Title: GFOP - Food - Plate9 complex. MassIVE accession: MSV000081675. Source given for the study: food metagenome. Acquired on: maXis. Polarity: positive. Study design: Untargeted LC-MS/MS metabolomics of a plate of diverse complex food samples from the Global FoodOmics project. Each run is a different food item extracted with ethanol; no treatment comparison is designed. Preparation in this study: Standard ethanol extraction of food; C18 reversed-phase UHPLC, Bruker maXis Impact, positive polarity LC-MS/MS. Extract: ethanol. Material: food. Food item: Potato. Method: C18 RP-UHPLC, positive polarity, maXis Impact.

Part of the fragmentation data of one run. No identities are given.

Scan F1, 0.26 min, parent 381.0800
203.0531[9999]
381.0807[1559]
208.9743[1310]
248.8963[779]
232.9203[567]
112.8992[518]
114.8941[479]
202.0707[461]
96.9286[373]
207.0112[370]
192.9996[334]
198.0746[330]
206.8864[324]
204.0583[318]
118.0886[309]
202.8840[285]
222.9896[276]
201.9367[270]
190.9126[258]
210.9702[246]
252.9709[233]

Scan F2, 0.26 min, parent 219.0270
104.1082[9999]
144.1026[3584]
114.0669[1523]
105.1142[607]
200.1286[551]
116.0706[463]
104.0745[357]

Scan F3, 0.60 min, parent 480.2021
120.0819[9999]
166.0863[9506]
121.0832[1001]
167.0906[1001]
149.0601[924]
242.0992[717]
276.0704[539]
258.0707[481]
260.0907[409]
262.1140[380]
169.1009[375]

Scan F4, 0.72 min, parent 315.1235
149.0596[9999]
105.0352[1975]
152.0559[1053]
136.0614[839]
106.0372[820]
150.0614[770]
181.0900[770]
153.0324[606]
153.0536[574]
180.0862[561]
145.0750[492]

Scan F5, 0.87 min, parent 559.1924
188.0713[9999]
205.0974[3281]
189.0742[1539]
146.0605[998]
159.0917[479]
206.1018[385]
144.0830[285]
337.1097[269]
132.0798[214]

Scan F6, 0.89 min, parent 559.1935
188.0708[9999]
205.0974[3122]
189.0733[1095]
146.0604[940]
159.0905[467]
206.1016[342]
132.0822[250]

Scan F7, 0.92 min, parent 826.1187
622.0278[9999]
188.0705[3027]
205.0980[1896]
623.0281[1461]
189.0739[304]
624.0255[200]

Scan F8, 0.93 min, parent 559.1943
188.0709[9999]
205.0969[3242]
189.0744[1671]
146.0597[1188]
206.1009[638]
132.0820[291]
159.0923[248]
144.0815[224]

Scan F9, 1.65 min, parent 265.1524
177.0557[9999]
145.0273[5912]
120.0817[2768]
149.0571[1846]
123.0455[1595]
117.0350[1300]
178.0581[909]
135.0448[626]
131.0851[518]

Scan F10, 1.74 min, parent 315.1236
149.0598[9999]
105.0359[2292]
150.0625[1225]
149.0141[528]

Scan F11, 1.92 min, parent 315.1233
149.0598[9999]
105.0356[3737]
150.0628[1224]
171.0994[1054]
163.0400[576]
116.0697[439]

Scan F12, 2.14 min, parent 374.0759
163.0388[9999]
135.0448[1594]
164.0414[1315]
273.0302[878]
145.0277[809]
359.0705[477]
215.0516[448]

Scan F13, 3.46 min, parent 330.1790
149.0597[9999]
129.1015[4021]
105.0348[2224]
136.0745[1439]
156.0755[1412]
150.0626[737]
240.1335[620]
120.0843[579]
177.0546[579]
95.0491[551]
110.0747[537]
91.0572[523]

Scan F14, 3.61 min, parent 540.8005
169.1337[9999]
226.1558[4316]
197.1281[4284]
443.2499[3608]
129.1029[2397]
189.0875[1794]
422.2761[1736]
247.1295[1566]
444.2559[1544]
171.0775[1466]
353.2198[1461]
70.0672[1377]
310.2148[1182]
126.0552[1174]
535.3596[1131]
199.0734[997]
296.1258[961]
394.2854[841]
325.2211[736]
102.0567[731]
185.0912[723]
254.1501[707]
198.1343[695]
170.1369[677]
334.7017[654]
507.3626[643]
136.0770[636]
217.0821[633]
86.0987[574]
110.0722[549]
227.1571[531]
346.2019[531]
432.7619[513]
144.0683[510]
120.0807[467]
367.1952[451]

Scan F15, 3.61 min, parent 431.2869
173.1289[9999]
183.1122[4943]
201.1238[4714]
72.0830[2328]
231.1694[1998]
174.1359[1805]
128.1070[1326]
155.1181[1081]
86.0982[1039]
184.1142[1039]
120.0824[1017]
132.1036[881]
177.0535[853]
211.1113[752]
101.0751[745]
282.1803[716]
129.1040[688]
136.0768[644]
110.0730[616]
133.1051[587]
429.1695[551]
232.1694[544]

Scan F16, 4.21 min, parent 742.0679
472.2880[9999]
473.2928[2466]
742.0695[2291]
300.1195[1349]
454.1958[978]
425.2399[920]
740.4590[839]
704.3731[837]
472.2022[781]
129.1030[758]
211.1464[715]
185.0936[662]
70.0665[657]
86.0991[633]
738.4418[621]
704.0381[606]
739.4490[590]
197.1281[583]
254.1583[576]
585.2891[512]
169.1360[504]
456.2526[502]
274.1053[497]
203.0676[459]
700.3917[438]
371.1548[436]
558.3098[433]
704.7025[428]
343.1649[423]
455.2603[406]
705.0384[403]
301.1153[375]
157.0976[367]
372.1543[345]
567.2820[332]
474.2902[330]

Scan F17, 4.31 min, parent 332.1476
149.0596[9999]
105.0347[1867]
150.0603[1144]
254.1200[723]
272.1235[690]
242.1135[572]
105.0718[527]
224.1038[454]

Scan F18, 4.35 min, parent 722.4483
722.4476[9999]

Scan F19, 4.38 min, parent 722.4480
722.4462[9999]
129.1017[516]
136.0760[326]
333.0615[290]
86.0963[197]
552.8266[189]
720.4319[184]
328.1325[173]
120.0843[148]

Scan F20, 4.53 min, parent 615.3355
136.0758[9999]
86.0975[3315]
249.1576[1127]
129.1042[1057]
512.2991[808]
137.0791[803]
120.0825[765]
230.0791[761]
84.0822[756]
343.1643[718]
484.2755[714]
119.0489[671]
187.1058[653]
334.1768[639]
235.1428[625]
455.2713[615]
183.1116[526]
384.2376[521]
367.2067[512]
72.0819[493]
183.1528[489]
598.3857[479]
495.2701[475]
173.1252[446]
272.1220[437]
597.3917[437]
70.0651[428]
470.2378[409]
399.2157[395]
141.1033[385]
288.1036[385]
399.7179[376]
277.1420[371]
414.2372[362]
428.2393[357]

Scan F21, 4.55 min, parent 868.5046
868.5059[9999]
868.8995[65]

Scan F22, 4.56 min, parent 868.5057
868.5062[9999]
868.9000[55]

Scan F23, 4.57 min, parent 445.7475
398.3414[9999]
445.7465[6967]
399.3461[2868]
85.0294[511]
400.3495[441]
129.0547[433]

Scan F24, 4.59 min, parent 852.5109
852.5113[9999]
852.9020[147]
853.0009[70]

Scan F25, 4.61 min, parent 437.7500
398.3423[9999]
437.7491[3571]
399.3436[2925]
85.0297[1064]
129.0566[614]
71.0504[610]
98.0957[590]
129.1002[543]
317.6865[528]
136.0765[500]
400.3524[356]
253.1945[313]
163.0564[301]
199.1104[301]

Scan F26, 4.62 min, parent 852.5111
852.5111[9999]

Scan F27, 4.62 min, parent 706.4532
706.4523[9999]

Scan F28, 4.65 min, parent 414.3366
414.3372[9999]
412.3190[1855]
98.0964[171]

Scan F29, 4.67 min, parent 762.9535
173.1287[9999]
252.1334[8974]
270.1439[7446]
86.0981[5576]
514.3248[5034]
187.1445[4585]
169.0983[3818]
245.1858[3352]
215.1382[3210]
201.1230[2658]
631.8583[2434]
515.3253[2292]
632.3638[2239]
688.3982[2121]
383.2353[2038]
129.1037[1957]
365.2151[1844]
141.1027[1832]
688.9033[1821]
253.1390[1726]
640.8654[1644]
412.2919[1615]
469.2082[1503]
355.2360[1415]
641.3605[1379]
226.1205[1273]
242.1499[1273]
698.3887[1255]
271.1468[1096]
400.1836[1090]
554.8121[961]
346.2401[948]
136.0790[937]
372.1842[937]
169.1294[925]
174.1293[913]

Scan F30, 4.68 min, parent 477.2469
477.2475[9999]
136.0758[1404]
129.1040[702]
324.1551[577]
84.0809[488]
199.1074[483]
265.1205[434]
237.1214[415]
185.0910[353]
231.0957[311]
227.0994[292]
293.1134[283]
328.1408[283]
86.0981[276]
228.0880[252]
310.1417[238]
120.0795[222]
213.0859[219]
408.2649[212]
314.1360[210]
415.2905[205]
218.1527[200]
268.1911[196]
70.0679[191]
376.1526[191]
102.0540[184]
